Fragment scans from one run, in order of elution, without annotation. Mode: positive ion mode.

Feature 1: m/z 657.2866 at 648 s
338.239[4%]
544.206[22%]
544.709[16%]
545.211[5%]
597.742[9%]
600.748[86%]
601.250[57%]
601.751[21%]
602.253[7%]
657.291[100%]

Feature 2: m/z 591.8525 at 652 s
167.121[1%]
572.831[3%]
573.336[4%]
575.841[44%]
576.343[22%]
576.845[7%]
577.348[2%]
582.846[2%]
589.350[2%]
591.855[100%]

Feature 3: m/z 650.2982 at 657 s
440.184[5%]
537.216[24%]
537.719[9%]
538.218[4%]
547.232[3%]
593.758[67%]
594.260[40%]
594.760[11%]
595.260[8%]
650.301[100%]

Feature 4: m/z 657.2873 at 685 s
479.271[31%]
521.284[13%]
544.207[20%]
544.705[12%]
600.747[58%]
601.249[37%]
601.755[15%]
654.387[24%]
654.885[11%]
657.289[100%]

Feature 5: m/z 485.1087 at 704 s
207.033[24%]
208.034[12%]
223.063[10%]
224.066[8%]
225.061[15%]
281.051[23%]
282.050[17%]
283.049[16%]
356.070[6%]
485.112[100%]

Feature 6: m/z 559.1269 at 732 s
207.034[9%]
208.032[10%]
223.064[11%]
266.999[12%]
281.050[6%]
282.052[7%]
355.069[11%]
356.070[9%]
357.066[8%]
559.129[100%]

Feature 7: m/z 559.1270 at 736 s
216.942[5%]
223.065[8%]
267.002[7%]
281.050[7%]
283.048[6%]
343.132[6%]
355.069[6%]
356.069[10%]
554.873[9%]
559.129[100%]

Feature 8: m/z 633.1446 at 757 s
207.033[11%]
223.064[8%]
266.999[15%]
268.000[7%]
281.052[7%]
343.015[7%]
355.070[19%]
356.069[11%]
357.069[12%]
633.148[100%]

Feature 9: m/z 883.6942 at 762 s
809.642[4%]
881.701[33%]
883.698[100%]

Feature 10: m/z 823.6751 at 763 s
200.953[6%]
823.680[100%]

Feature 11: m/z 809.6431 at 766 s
158.967[58%]
200.953[59%]
226.952[100%]
336.928[57%]
697.611[58%]
698.615[58%]

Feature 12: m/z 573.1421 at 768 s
207.034[8%]
237.080[18%]
238.080[11%]
281.051[18%]
282.051[8%]
283.047[15%]
355.070[11%]
356.071[8%]
357.068[20%]
573.145[100%]

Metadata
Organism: Streptomyces
MS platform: Bruker maXis ESI Quadrupole TOF
Preparation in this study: Strains grown on YPM agar up to 14 days; agar cores extracted with MeOH, SPE (Evolute ABN), C18 UPLC with water/MeOH 0.1% formic acid gradient, Bruker maXis Q-TOF positive ESI, m/z 150-1550.
Extract: methanol, solid phase extraction
Medium: YPM agar
Material: agar culture extract
Repository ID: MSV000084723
